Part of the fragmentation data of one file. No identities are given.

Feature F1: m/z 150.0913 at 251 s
93.0573:5 108.0807:100 150.0913:77
